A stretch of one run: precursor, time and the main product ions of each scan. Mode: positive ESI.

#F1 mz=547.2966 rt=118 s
(129.1029,977)|(143.1092,488)|(156.0756,977)|(158.0951,511)|(169.0942,488)|(197.0727,488)|(219.1994,466)|(238.1144,488)|(271.0927,466)|(278.0305,511)|(284.1666,466)|(307.2363,555)|(314.0517,488)|(334.1757,533)|(337.1072,999)|(381.6587,511)|(399.6551,511)|(415.1785,511)|(419.2456,511)|(427.1227,555)|(459.5091,622)|(476.2155,577)|(515.7789,488)|(524.2296,511)|(525.7677,799)|(540.4540,511)|(544.5951,622)|(544.7322,488)

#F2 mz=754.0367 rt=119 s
(110.0706,714)|(115.0884,857)|(171.0753,657)|(240.1406,628)|(273.1033,685)|(283.1058,599)|(335.1179,714)|(339.1370,657)|(348.1295,657)|(438.2350,657)|(451.7138,628)|(474.5685,714)|(619.2739,628)|(627.2701,628)|(660.2886,657)|(660.6309,628)|(663.2281,799)|(689.1398,714)|(689.6931,999)|(704.2899,685)|(710.2647,628)|(727.1390,714)|(750.3801,657)|(750.6198,628)|(751.0775,628)|(751.3499,628)|(751.9004,799)|(752.1185,628)

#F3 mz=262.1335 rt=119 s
(91.0528,258)|(114.0386,156)|(115.0556,640)|(117.0572,156)|(118.0660,468)|(120.0782,180)|(132.0464,172)|(132.0814,172)|(137.0901,180)|(139.1040,156)|(142.0647,164)|(143.0737,289)|(144.1052,164)|(146.0089,148)|(170.0593,148)|(178.0915,180)|(187.0895,156)|(188.0722,999)|(189.0702,156)|(198.1320,164)|(205.0969,258)|(216.1100,281)|(217.1156,164)|(227.1356,148)|(244.1004,187)|(256.9606,148)|(262.1305,437)

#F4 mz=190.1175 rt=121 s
(118.0858,78)|(141.9748,44)|(144.1018,999)|(145.1049,178)|(188.0672,42)|(188.1637,41)

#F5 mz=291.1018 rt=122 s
(89.0399,74)|(123.0436,697)|(123.0753,60)|(135.0586,60)|(136.0771,163)|(137.0563,60)|(139.0387,999)|(140.0426,100)|(147.0424,223)|(152.0595,63)|(161.0581,80)|(165.0541,297)|(166.0594,91)|(169.0764,60)|(182.0454,60)|(187.0772,60)|(193.0468,66)|(195.0852,86)|(207.0625,157)|(226.1238,71)|(228.1163,100)|(240.0669,66)|(244.0478,63)|(255.0585,68)|(262.0435,66)|(267.0557,63)|(273.0789,148)|(289.1306,86)

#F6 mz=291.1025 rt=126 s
(105.0328,54)|(111.0426,91)|(115.0559,82)|(119.0454,58)|(121.0300,51)|(123.0434,393)|(124.0450,128)|(129.0547,49)|(129.1004,56)|(137.0365,51)|(137.0784,56)|(139.0393,999)|(139.1204,64)|(140.0416,204)|(147.0430,198)|(148.0435,72)|(151.0378,117)|(158.0427,47)|(165.0549,325)|(170.0471,49)|(179.0707,80)|(181.0496,84)|(207.0648,138)|(225.0099,49)|(249.0760,99)|(272.9357,51)|(273.0738,66)|(284.1505,47)

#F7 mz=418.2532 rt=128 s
(106.0493,687)|(129.1017,999)|(139.0524,375)|(174.1235,343)|(190.1049,515)|(202.0891,375)|(217.0268,422)|(217.0912,343)|(228.0681,390)|(235.0627,359)|(264.0769,343)|(306.1655,343)|(316.1942,359)|(343.1875,406)|(357.2208,484)|(357.7094,390)|(360.1842,359)|(361.0979,359)|(385.7131,406)|(400.2129,656)|(401.2090,484)|(401.2508,390)|(404.6750,422)|(409.2277,812)|(409.7140,375)|(410.2252,422)|(415.7159,453)|(416.2104,827)

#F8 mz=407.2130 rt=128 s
(101.0231,999)|(118.0628,666)|(129.0999,733)|(137.0784,699)|(144.1076,666)|(173.0861,633)|(186.0072,699)|(199.0385,666)|(258.0134,799)|(265.1541,633)|(286.1144,666)|(299.2117,633)|(311.1484,999)|(321.1559,699)|(343.1433,633)|(345.1940,633)|(365.1251,699)|(369.1707,899)|(370.1876,733)|(383.2493,899)|(389.1490,699)|(391.1596,633)|(394.4617,766)|(395.7104,866)

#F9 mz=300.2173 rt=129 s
(109.0997,49)|(118.0866,49)|(120.0826,48)|(125.0968,46)|(130.0481,44)|(133.0852,676)|(137.0591,263)|(151.0644,46)|(152.0594,44)|(158.0602,44)|(159.1369,44)|(161.0588,51)|(177.1127,491)|(188.0602,44)|(195.1231,118)|(197.1281,124)|(199.1889,44)|(221.1414,82)|(239.2368,61)|(249.1459,46)|(257.2467,422)|(258.2503,61)|(263.0388,48)|(273.1140,57)|(275.2560,152)|(283.1746,999)|(284.1775,148)|(296.1519,46)

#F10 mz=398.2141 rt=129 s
(110.0709,999)|(111.0793,289)|(116.0683,316)|(117.0196,289)|(120.0804,263)|(122.0733,342)|(133.0696,250)|(134.0875,395)|(137.0598,250)|(138.0719,250)|(171.1325,302)|(211.0698,289)|(212.0907,263)|(226.0938,289)|(239.0789,302)|(277.1198,263)|(293.1896,250)|(315.1169,316)|(324.1772,289)|(325.1767,329)|(333.1083,276)|(352.1833,316)|(355.1522,250)|(356.1036,263)|(377.6844,250)|(378.1776,289)|(381.1854,289)|(396.2234,316)

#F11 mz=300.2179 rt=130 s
(97.1013,46)|(117.0941,74)|(122.0385,52)|(123.1190,46)|(132.1104,82)|(133.0855,644)|(134.0927,44)|(137.0604,425)|(150.1239,44)|(157.1314,88)|(173.1515,52)|(177.1115,215)|(195.1231,64)|(210.1638,52)|(212.0704,50)|(221.0461,46)|(221.1415,58)|(225.1590,48)|(239.1480,106)|(257.2475,245)|(258.2493,165)|(265.1651,88)|(275.2617,58)|(283.0925,48)|(283.1753,999)|(284.1789,185)|(288.2033,70)|(298.0950,46)

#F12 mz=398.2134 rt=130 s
(93.0461,356)|(95.0581,339)|(110.0708,999)|(120.0804,627)|(129.0592,339)|(134.0668,424)|(159.0839,339)|(186.0913,356)|(191.0683,339)|(209.0959,356)|(218.1588,407)|(223.1023,322)|(243.1198,339)|(249.0414,220)|(250.0529,271)|(250.1794,576)|(291.1879,356)|(324.1828,542)|(324.6786,356)|(327.2055,356)|(333.1253,677)|(353.1984,254)|(355.9931,373)|(358.1985,356)|(367.1794,322)|(395.2058,339)|(396.2074,356)

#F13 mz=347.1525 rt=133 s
(97.0798,71)|(110.0368,114)|(111.0441,88)|(121.0431,54)|(124.0229,60)|(125.0581,123)|(126.0616,71)|(137.9761,57)|(139.0389,214)|(140.0459,57)|(143.1189,60)|(152.9777,54)|(153.0561,208)|(155.0534,60)|(170.0567,100)|(184.0736,77)|(185.0810,999)|(186.0847,106)|(188.0928,60)|(200.1409,57)|(203.0343,57)|(204.0809,71)|(230.1084,57)|(231.1319,57)|(244.1316,57)|(263.1646,66)|(288.2304,71)|(298.1363,74)

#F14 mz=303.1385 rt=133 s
(122.0362,167)|(132.0807,58)|(133.0857,60)|(137.0590,999)|(138.0637,161)|(142.0624,60)|(152.0594,112)|(153.0712,60)|(155.0488,78)|(159.0943,81)|(165.0675,58)|(169.0630,60)|(170.0031,55)|(171.1123,75)|(172.0989,63)|(172.1223,55)|(173.1254,66)|(177.0081,60)|(185.1135,58)|(188.1092,69)|(213.0850,55)|(231.1712,60)|(248.1334,55)|(253.0525,60)|(271.1028,66)|(273.1113,121)|(285.1200,63)|(285.2755,66)

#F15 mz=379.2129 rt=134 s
(115.0829,564)|(121.0343,640)|(143.0665,487)|(154.0443,487)|(171.0883,564)|(173.0992,640)|(187.0744,615)|(195.1267,487)|(199.0987,615)|(204.0326,538)|(207.0329,487)|(233.0717,999)|(260.1255,538)|(261.2008,538)|(280.0233,564)|(288.0987,538)|(291.1642,512)|(295.1503,487)|(302.1109,615)|(319.1694,768)|(333.6818,692)|(335.1843,538)|(336.1560,487)|(359.1665,512)|(360.1766,487)|(360.8524,487)|(377.0819,487)|(377.2865,538)

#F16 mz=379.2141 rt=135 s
(102.0589,675)|(110.0674,567)|(121.0650,540)|(147.1016,594)|(157.0944,567)|(171.1097,567)|(187.0635,540)|(195.1171,513)|(197.1258,513)|(203.0852,594)|(219.1201,729)|(222.1293,621)|(231.1469,594)|(233.0683,999)|(251.0835,567)|(261.1558,567)|(276.0980,648)|(294.0787,540)|(302.2007,648)|(306.6966,513)|(317.2061,810)|(319.1712,999)|(336.0940,540)|(344.1347,567)|(359.2667,540)|(366.2047,513)|(367.1527,675)|(377.1807,486)

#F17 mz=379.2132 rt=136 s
(101.0711,289)|(113.0704,316)|(120.0794,342)|(127.0927,316)|(173.1337,342)|(179.0347,289)|(180.1404,289)|(182.0812,408)|(201.1221,355)|(203.1220,303)|(204.1292,303)|(205.1046,355)|(215.1402,460)|(219.1146,434)|(233.0800,329)|(239.1066,303)|(241.0782,316)|(279.0859,316)|(299.0948,289)|(305.0936,368)|(307.2156,316)|(319.1628,999)|(320.1626,342)|(354.1985,526)|(355.1046,303)|(364.2101,316)|(372.1334,381)|(373.9151,329)

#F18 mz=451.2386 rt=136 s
(110.0695,645)|(143.1094,676)|(148.0871,612)|(171.0597,773)|(171.0974,676)|(180.8829,709)|(201.1265,773)|(206.0967,741)|(207.1147,676)|(209.0792,870)|(243.1322,612)|(245.0737,645)|(251.1237,645)|(265.1161,645)|(265.1550,837)|(271.1823,645)|(275.1475,612)|(283.1092,645)|(294.1538,612)|(320.1377,741)|(354.7263,870)|(390.2636,676)|(397.8411,709)|(405.1511,806)|(432.2410,676)|(433.2011,709)|(436.9292,999)|(438.2184,741)

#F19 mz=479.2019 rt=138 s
(115.0383,142)|(124.0482,142)|(133.0499,239)|(139.0392,134)|(153.0533,198)|(167.0674,138)|(179.0363,205)|(181.0871,157)|(182.0592,235)|(184.0723,283)|(185.0802,887)|(191.0738,130)|(194.0585,354)|(197.0807,380)|(209.0814,999)|(210.0820,168)|(221.0866,149)|(227.0903,879)|(228.0949,317)|(251.0931,548)|(253.1080,130)|(263.0902,153)|(281.1029,895)|(293.1020,183)|(299.1147,388)|(311.1111,168)|(317.1229,336)|(365.1668,130)

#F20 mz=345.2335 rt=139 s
(105.0323,102)|(106.0315,64)|(125.0585,91)|(133.0851,484)|(134.0898,94)|(153.0543,97)|(154.0621,58)|(163.0751,327)|(164.0774,58)|(171.0857,66)|(177.1107,493)|(178.1135,119)|(185.0802,462)|(186.0859,72)|(187.1069,221)|(206.0853,61)|(208.0909,72)|(211.0727,89)|(214.1145,111)|(215.1005,290)|(219.0259,61)|(231.1651,58)|(239.1501,194)|(275.1037,66)|(284.1706,72)|(327.2009,999)|(328.2036,232)|(329.2145,91)

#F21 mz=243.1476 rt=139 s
(104.0408,44)|(125.0991,40)|(129.0650,220)|(132.1015,435)|(133.1075,48)|(141.0743,42)|(169.1387,44)|(173.0522,46)|(185.1175,44)|(187.1152,46)|(197.1288,999)|(198.1295,83)|(205.0819,40)|(223.1053,40)

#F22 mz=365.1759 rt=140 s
(106.0502,132)|(110.0758,193)|(120.0805,116)|(129.1022,226)|(143.1187,193)|(155.0454,116)|(172.1134,110)|(186.1266,110)|(193.0246,110)|(216.0994,138)|(223.1202,143)|(243.0997,166)|(253.1158,193)|(259.1065,127)|(261.1559,116)|(286.0541,121)|(286.1247,121)|(290.0966,132)|(297.0903,127)|(299.2015,116)|(313.1543,143)|(333.1810,110)|(336.1707,143)|(342.7090,121)|(344.7105,127)|(358.2062,149)|(359.2568,138)|(363.1626,999)

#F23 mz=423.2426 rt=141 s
(117.0819,658)|(121.0825,487)|(132.1012,999)|(133.0742,512)|(153.0588,487)|(183.1226,463)|(197.1175,487)|(199.0709,463)|(218.0384,585)|(225.0248,463)|(247.1291,779)|(248.1333,463)|(290.0491,512)|(291.0902,585)|(295.1676,414)|(298.1397,463)|(298.2392,561)|(300.2202,585)|(328.1160,536)|(329.1937,633)|(348.1777,487)|(362.1740,390)|(371.1254,487)|(392.1078,463)|(393.2504,463)|(395.2083,609)|(420.4518,682)

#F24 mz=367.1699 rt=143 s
(93.0436,131)|(111.0772,69)|(116.0538,90)|(116.9637,72)|(121.0397,190)|(130.0668,69)|(131.0639,72)|(139.0551,110)|(165.0521,76)|(182.0856,138)|(197.1263,83)|(221.1260,69)|(224.0119,72)|(235.1093,76)|(236.1046,72)|(239.0021,69)|(247.1228,76)|(250.9757,79)|(299.0806,76)|(310.1848,72)|(323.1507,96)|(338.1858,86)|(342.1056,86)|(349.1417,241)|(351.1428,79)|(355.1271,79)|(358.1120,76)|(365.1352,999)

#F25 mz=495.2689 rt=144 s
(110.0671,636)|(131.0453,666)|(146.0449,636)|(177.0795,606)|(243.1321,545)|(251.1269,636)|(252.1324,545)|(255.1155,575)|(258.1668,575)|(267.1159,636)|(268.0800,636)|(270.1086,697)|(322.1650,636)|(335.0525,575)|(379.1038,606)|(387.2335,606)|(425.1859,636)|(426.3141,666)|(436.2355,757)|(457.2110,606)|(476.1245,454)|(489.3075,999)|(493.1978,424)

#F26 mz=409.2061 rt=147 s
(110.0729,534)|(129.1067,244)|(133.0559,244)|(147.1113,244)|(159.0869,197)|(170.0446,232)|(182.1259,221)|(186.1185,244)|(199.0988,256)|(204.0838,267)|(205.0934,244)|(211.1277,221)|(225.0491,197)|(229.1263,221)|(251.0734,221)|(251.0995,628)|(267.1596,256)|(268.1061,221)|(272.1736,290)|(286.1348,232)|(348.2076,349)|(352.8492,279)|(368.1534,174)|(390.1460,267)|(391.1873,232)|(406.2446,337)|(407.0023,232)|(407.1876,999)

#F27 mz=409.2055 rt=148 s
(106.0275,242)|(106.0500,157)|(107.0864,137)|(126.0639,176)|(152.1183,137)|(159.1119,196)|(167.0762,176)|(176.0862,170)|(178.0837,144)|(181.0382,137)|(197.1288,176)|(202.1514,137)|(205.0848,137)|(208.0566,137)|(212.1054,144)|(250.0683,196)|(251.1207,150)|(289.1526,144)|(297.1486,144)|(314.9689,163)|(327.1625,144)|(341.1540,157)|(346.1997,222)|(354.7003,144)|(401.9682,170)|(402.2353,144)|(406.2446,196)|(407.1860,999)

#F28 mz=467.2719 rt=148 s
(105.0326,372)|(110.0717,392)|(154.0518,431)|(163.0786,411)|(184.0871,490)|(209.1104,411)|(219.0702,392)|(222.1472,509)|(228.1823,392)|(229.0782,451)|(231.0232,392)|(235.0079,411)|(243.1200,372)|(255.1188,411)|(277.1630,372)|(283.1094,490)|(287.1483,999)|(344.7105,451)|(364.1913,411)|(374.6769,392)|(386.2015,411)|(404.1955,431)|(406.3648,411)|(423.2370,392)|(426.2116,392)|(446.1116,490)|(447.7340,470)|(465.7359,490)

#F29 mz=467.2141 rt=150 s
(98.0597,377)|(120.0782,999)|(129.0998,358)|(138.0508,358)|(212.0646,396)|(219.1285,264)|(249.0737,358)|(250.1039,377)|(283.1527,547)|(293.3257,358)|(366.1287,358)|(392.1747,415)|(401.0795,453)|(410.2332,377)|(452.1999,396)

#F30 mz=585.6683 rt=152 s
(110.0684,927)|(136.0723,595)|(221.0738,571)|(221.0992,619)|(223.1437,571)|(240.1331,642)|(253.0891,737)|(254.1192,619)|(293.0805,785)|(298.1360,856)|(304.1392,571)|(314.1997,571)|(337.1070,595)|(351.1442,619)|(390.6720,571)|(398.2057,642)|(405.2029,595)|(424.7143,975)|(432.2496,619)|(465.5251,571)|(475.7558,571)|(476.9186,619)|(511.2556,713)|(545.9822,690)|(562.0704,595)|(579.2006,595)|(583.2903,856)|(583.5005,999)

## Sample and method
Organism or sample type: Homo sapiens
Instrument: maXis
Preparation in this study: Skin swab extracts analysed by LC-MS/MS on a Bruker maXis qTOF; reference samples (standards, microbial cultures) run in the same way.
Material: skin swab
Project: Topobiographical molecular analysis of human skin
